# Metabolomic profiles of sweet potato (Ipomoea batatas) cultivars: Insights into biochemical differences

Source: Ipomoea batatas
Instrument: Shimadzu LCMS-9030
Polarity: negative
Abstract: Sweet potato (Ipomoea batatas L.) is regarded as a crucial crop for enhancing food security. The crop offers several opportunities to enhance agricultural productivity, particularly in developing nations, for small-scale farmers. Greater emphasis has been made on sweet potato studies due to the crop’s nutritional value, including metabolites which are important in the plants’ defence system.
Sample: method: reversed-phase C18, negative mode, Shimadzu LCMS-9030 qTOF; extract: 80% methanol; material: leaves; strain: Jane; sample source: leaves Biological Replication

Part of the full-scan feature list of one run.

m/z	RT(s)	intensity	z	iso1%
723.158	224	3.0e3	1	39
531.241	224	1.8e3	-	-
720.157	224	1.6e3	-	-
433.599	224	1.5e3	-	-
751.156	224	1.5e3	1	76
690.151	224	1.5e3	-	-
666.647	224	1.4e3	2	102
737.176	224	1.3e3	-	-
755.185	224	1.3e3	-	-
741.171	224	1.3e3	-	-
277.156	224	1.3e3	-	-
643.128	224	1.2e3	-	-
217.108	224	1.1e3	-	-
586.134	224	1.0e3	-	-
425.146	224	9.5e2	-	-
485.131	224	3.7e3	1	31
439.125	224	2.6e3	1	27
530.125	224	2.4e3	2	52
708.163	224	2.3e3	-	-
598.157	224	1.7e3	-	-
599.148	224	1.6e3	-	-
815.196	224	1.5e3	-	-
601.122	224	1.4e3	-	-
721.148	224	1.4e3	-	-
499.107	224	1.4e3	-	-
479.250	224	1.3e3	-	-
953.202	224	1.2e3	-	-
385.165	224	1.1e3	-	-
779.159	224	9.5e2	-	-
883.196	224	2.3e3	-	-
357.215	224	2.0e3	-	-
605.152	224	2.0e3	1	42
313.072	224	1.9e3	-	-
529.620	224	1.6e3	-	-
895.197	224	1.6e3	-	-
697.167	224	1.3e3	-	-
553.205	224	1.2e3	-	-
465.117	224	1.2e3	-	-
675.134	224	1.2e3	-	-
573.127	224	1.2e3	-	-
661.138	224	1.1e3	-	-
665.148	224	1.1e3	-	-
349.187	224	1.1e3	-	-
588.111	224	1.0e3	-	-
544.121	224	9.7e2	-	-
712.154	224	9.7e2	-	-
753.170	225	1.7e3	-	-
297.098	225	1.6e3	-	-
519.117	225	1.5e3	-	-
592.127	225	1.4e3	-	-
976.249	225	1.3e3	-	-
889.185	225	1.2e3	1	61
866.187	225	1.2e3	-	-
593.140	225	1.1e3	-	-
585.631	225	1.1e3	-	-
610.138	225	1.0e3	-	-
647.163	225	9.6e2	-	-
383.139	225	3.3e3	-	-
901.236	225	1.8e3	-	-
881.180	225	1.6e3	1	61
853.224	225	1.4e3	-	-
785.162	225	1.3e3	-	-
463.093	225	9.6e2	-	-
985.211	225	3.8e3	1	61
498.120	225	3.4e3	-	-
707.163	225	2.9e3	-	-
805.211	225	1.8e3	1	50
857.218	225	9.5e2	-	-
427.183	225	3.0e3	1	27
573.056	225	2.3e3	-	-
955.216	225	1.5e3	-	-
743.166	225	9.4e2	-	-
763.210	225	3.7e3	1	53
821.234	225	2.7e3	1	66
819.220	225	1.7e3	-	-
513.037	226	1.3e3	-	-
257.056	226	3.0e3	-	-
955.252	226	2.0e3	1	78
516.956	226	1.6e3	-	-
873.192	226	1.3e3	1	63
516.502	226	3.4e3	-	-
518.215	226	2.4e3	-	-
518.675	226	1.0e3	-	-
516.343	226	3.7e3	-	-
517.515	226	2.1e3	1	37
615.096	226	1.3e3	-	-
739.174	226	1.3e3	-	-
516.556	227	3.6e3	-	-
515.860	227	3.5e3	2	99
516.692	227	3.5e3	-	-
517.267	227	3.0e3	-	-
517.702	227	2.3e3	-	-
883.232	227	1.8e3	-	-
516.932	227	1.6e3	-	-
823.239	227	9.5e2	-	-
516.078	227	3.8e3	-	-
516.396	227	3.7e3	2	48
516.529	227	2.9e3	-	-
517.673	227	2.1e3	-	-
353.200	227	1.5e3	-	-
517.785	227	1.4e3	1	49
257.558	227	1.2e3	-	-
518.575	227	9.8e2	2	62
516.211	227	2.8e3	-	-
335.078	227	2.3e3	-	-
516.874	227	2.3e3	3	113
738.169	227	2.2e3	-	-
517.809	227	1.9e3	1	31
518.702	227	1.0e3	2	81
516.805	227	3.4e3	-	-
516.422	227	2.2e3	-	-
354.008	227	1.1e3	-	-
516.840	228	3.3e3	-	-
516.744	228	3.7e3	-	-
517.091	228	2.5e3	2	85
517.557	228	2.1e3	-	-
516.986	228	2.0e3	2	64
512.962	228	1.4e3	-	-
512.918	228	1.4e3	-	-
512.636	228	1.1e3	-	-
821.108	228	1.0e3	-	-
517.644	229	2.7e3	-	-
517.297	229	2.3e3	1	31
512.762	229	1.4e3	-	-
518.493	229	1.0e3	-	-
515.515	229	3.4e3	-	-
516.473	229	3.4e3	1	37
517.055	229	2.4e3	-	-
983.289	229	1.7e3	1	61
847.250	229	1.1e3	1	48
518.074	229	1.0e3	-	-
518.274	229	9.8e2	-	-
511.081	229	9.7e2	-	-
516.445	229	2.1e3	-	-
517.341	229	1.3e3	-	-
178.995	229	1.0e3	-	-
517.731	229	2.0e3	-	-
135.045	229	3.2e3	-	-
517.622	229	2.2e3	-	-
518.609	229	1.4e3	-	-
301.036	230	2.6e3	1	23
467.160	230	1.5e3	-	-
899.233	230	1.3e3	-	-
512.557	230	1.2e3	-	-
559.064	230	1.1e3	-	-
179.035	230	2.2e3	-	-
900.126	230	2.1e3	1	42
517.759	230	1.7e3	1	52
518.182	230	1.0e3	-	-
518.731	230	1.0e3	-	-
493.100	230	2.9e3	-	-
809.221	230	1.5e3	-	-
518.646	230	1.3e3	-	-
513.204	230	1.2e3	-	-
353.183	231	1.4e3	-	-
191.015	231	1.2e3	-	-
889.214	231	1.0e3	-	-
985.302	231	2.1e3	1	49
725.172	231	1.3e3	1	50
395.150	231	1.2e3	-	-
814.222	231	1.1e3	-	-
558.065	231	2.3e3	-	-
753.078	231	1.9e3	1	44
291.090	231	1.1e3	-	-
598.106	231	1.1e3	-	-
865.186	231	1.0e3	-	-
517.834	231	9.7e2	-	-
888.209	231	2.3e3	-	-
779.148	231	1.8e3	-	-
372.081	231	1.4e3	-	-
173.045	231	1.3e3	-	-
512.729	231	1.2e3	-	-
805.077	231	1.1e3	-	-
694.274	231	9.5e2	-	-
491.120	231	2.1e3	-	-
693.288	231	2.1e3	-	-
339.052	231	1.3e3	-	-
512.926	231	1.1e3	-	-
663.177	231	1.0e3	-	-
614.097	232	3.5e3	-	-
469.175	232	2.6e3	1	30
483.007	232	1.2e3	-	-
983.122	232	2.4e3	1	58
602.250	232	2.4e3	-	-
897.276	232	1.3e3	-	-
893.216	232	1.2e3	-	-
439.089	232	2.8e3	-	-
979.217	232	1.7e3	1	54
973.207	232	1.0e3	1	70
908.230	232	9.9e2	-	-
693.304	232	9.6e2	-	-
515.045	232	2.8e3	-	-
513.162	232	2.0e3	-	-
352.963	232	1.3e3	-	-
518.612	232	1.2e3	-	-
439.183	232	1.0e3	-	-
609.147	233	3.7e3	1	34
559.137	233	2.8e3	1	27
699.095	233	2.4e3	-	-
900.227	233	1.1e3	-	-
601.358	233	1.2e3	-	-
611.117	233	1.2e3	-	-
895.198	233	9.6e2	-	-
805.168	234	2.5e3	1	45
597.102	234	3.4e3	-	-
515.941	234	3.4e3	-	-
769.196	234	1.1e3	-	-
602.388	234	1.1e3	-	-
899.226	234	3.0e3	-	-
516.313	234	2.2e3	-	-
922.368	234	2.4e3	-	-
542.321	234	9.8e2	-	-
505.100	234	3.2e3	-	-
737.084	234	1.9e3	-	-
515.461	234	1.6e3	-	-
607.131	234	1.5e3	1	39
945.274	234	1.3e3	-	-
367.106	235	3.3e3	-	-
923.377	235	2.4e3	-	-
922.429	235	1.7e3	-	-
627.111	235	1.2e3	-	-
937.214	235	1.2e3	-	-
921.502	235	1.0e3	-	-
549.090	235	1.4e3	-	-
517.562	235	1.3e3	-	-
518.607	235	1.2e3	-	-
339.109	235	2.6e3	-	-
515.910	235	2.2e3	-	-
821.108	235	1.7e3	1	49
405.308	235	1.5e3	-	-
433.208	235	1.4e3	-	-
551.097	235	1.3e3	-	-
601.247	235	1.9e3	-	-
935.230	235	1.8e3	1	62
923.344	235	1.5e3	-	-
225.023	235	1.3e3	-	-
885.134	235	1.0e3	-	-
847.240	235	9.6e2	-	-
509.088	236	1.7e3	1	32
923.359	236	1.5e3	-	-
506.103	236	1.3e3	-	-
815.207	236	2.2e3	-	-
905.219	236	1.1e3	-	-
417.177	236	3.1e3	-	-
515.754	236	1.5e3	-	-
923.421	236	1.0e3	-	-
863.170	236	2.3e3	-	-
895.143	236	1.4e3	1	71
882.288	236	1.3e3	-	-
405.398	236	1.1e3	-	-
943.197	236	9.6e2	-	-
723.158	237	3.0e3	-	-
408.089	237	2.9e3	-	-
903.108	237	1.2e3	1	48
405.328	237	1.1e3	-	-
585.222	237	1.0e3	-	-
955.292	237	2.3e3	1	60
487.126	237	2.0e3	-	-
193.426	237	1.8e3	-	-
134.007	237	2.8e3	-	-
915.205	237	2.1e3	1	54
726.214	237	1.8e3	1	62
601.232	237	1.4e3	-	-
864.176	237	1.3e3	-	-
507.151	237	2.3e3	-	-
515.584	237	2.0e3	-	-
406.187	237	1.5e3	-	-
724.162	237	1.4e3	-	-
865.181	237	1.3e3	-	-
193.930	237	1.2e3	-	-
623.143	237	1.0e3	-	-
543.127	237	2.2e3	1	35
193.324	237	2.1e3	-	-
498.141	237	2.0e3	-	-
193.568	237	1.8e3	-	-
407.190	237	1.5e3	-	-
194.125	237	1.1e3	-	-
594.156	238	2.5e3	1	39
693.279	238	2.0e3	-	-
193.501	238	1.7e3	-	-
193.995	238	1.3e3	-	-
194.142	238	1.2e3	-	-
503.121	238	1.2e3	-	-
444.146	238	1.1e3	-	-
539.099	238	2.8e3	-	-
132.996	238	2.6e3	-	-
193.377	238	2.3e3	-	-
193.412	238	2.3e3	2	39
193.362	238	2.3e3	-	-
193.518	238	1.6e3	-	-
851.164	238	1.5e3	-	-
625.122	238	1.4e3	-	-
515.548	238	1.3e3	-	-
193.896	238	1.2e3	-	-
194.013	238	1.1e3	-	-
193.750	238	1.1e3	-	-
193.649	238	1.1e3	-	-
816.210	238	1.0e3	-	-
193.686	238	1.0e3	-	-
194.235	238	9.8e2	-	-
134.004	238	3.0e3	-	-
461.110	238	1.9e3	-	-
451.072	238	1.8e3	-	-
721.144	238	1.7e3	-	-
193.488	238	1.4e3	-	-
193.948	238	1.3e3	-	-
193.701	238	1.2e3	-	-
423.131	238	1.2e3	-	-
373.151	238	1.2e3	-	-
475.219	238	1.1e3	-	-
573.068	238	1.0e3	-	-
194.213	238	9.9e2	-	-
449.204	238	9.5e2	-	-
193.343	238	2.4e3	-	-
353.067	238	2.2e3	-	-
515.624	238	2.1e3	-	-
829.222	238	2.1e3	1	49
675.136	238	2.1e3	-	-
477.105	238	2.0e3	1	37
824.217	238	1.9e3	-	-
193.445	238	1.6e3	-	-
221.085	238	1.2e3	-	-
493.175	238	1.1e3	-	-
507.188	238	1.1e3	-	-
898.214	238	9.7e2	-	-
689.122	238	9.4e2	-	-
306.099	239	2.5e3	-	-
134.036	239	2.4e3	-	-
781.203	239	2.4e3	1	47
405.182	239	2.1e3	-	-
193.667	239	1.5e3	-	-
551.120	239	1.5e3	-	-
534.098	239	1.4e3	-	-
697.168	239	1.2e3	-	-
540.102	239	1.0e3	-	-
453.092	239	1.0e3	-	-
515.900	239	2.2e3	-	-
873.190	239	1.5e3	-	-
193.879	239	1.4e3	-	-
193.425	239	1.3e3	-	-
515.593	239	1.3e3	-	-
560.148	239	1.0e3	-	-
440.021	239	9.8e2	-	-
953.205	239	9.5e2	-	-
515.000	239	2.5e3	-	-
822.227	239	1.4e3	-	-
515.699	239	1.4e3	-	-
132.985	239	1.3e3	-	-
765.169	239	1.1e3	-	-
490.108	239	3.1e3	-	-
497.110	239	2.8e3	1	34
515.601	239	2.5e3	-	-
515.637	239	1.4e3	-	-
527.052	239	1.4e3	-	-
513.219	239	1.3e3	-	-
193.965	239	1.0e3	-	-
193.637	239	1.0e3	-	-
694.291	239	1.0e3	-	-
313.072	239	9.7e2	-	-
681.167	239	9.5e2	-	-
823.215	240	3.5e3	-	-
395.009	240	2.1e3	-	-
515.666	240	2.0e3	-	-
715.130	240	1.9e3	1	55
512.097	240	1.1e3	-	-
852.169	240	1.0e3	-	-
193.274	240	1.6e3	-	-
897.211	240	1.5e3	-	-
516.323	240	1.4e3	-	-
999.277	240	1.2e3	-	-
336.038	240	1.2e3	-	-
725.168	240	1.1e3	-	-
505.184	240	1.1e3	-	-
691.133	240	3.6e3	-	-
327.088	240	2.3e3	-	-
514.996	240	2.2e3	-	-
647.142	240	2.2e3	1	44
349.151	240	2.1e3	-	-
516.420	240	1.3e3	-	-
587.236	240	1.1e3	-	-
353.000	240	1.8e3	-	-
678.338	240	1.4e3	-	-
674.126	240	1.4e3	-	-
783.198	240	1.3e3	-	-
576.145	241	2.1e3	-	-
641.225	241	2.1e3	-	-
515.872	241	1.3e3	-	-
963.295	241	1.0e3	1	57
449.183	241	2.2e3	1	35
676.146	241	1.7e3	-	-
855.186	241	1.6e3	-	-
343.155	241	1.6e3	-	-
690.146	241	1.2e3	-	-
345.110	241	1.1e3	-	-
627.109	241	1.0e3	-	-
497.335	241	2.5e3	1	29
504.181	241	2.2e3	-	-
885.192	241	1.9e3	-	-
611.177	241	1.8e3	1	47
692.137	241	1.6e3	-	-
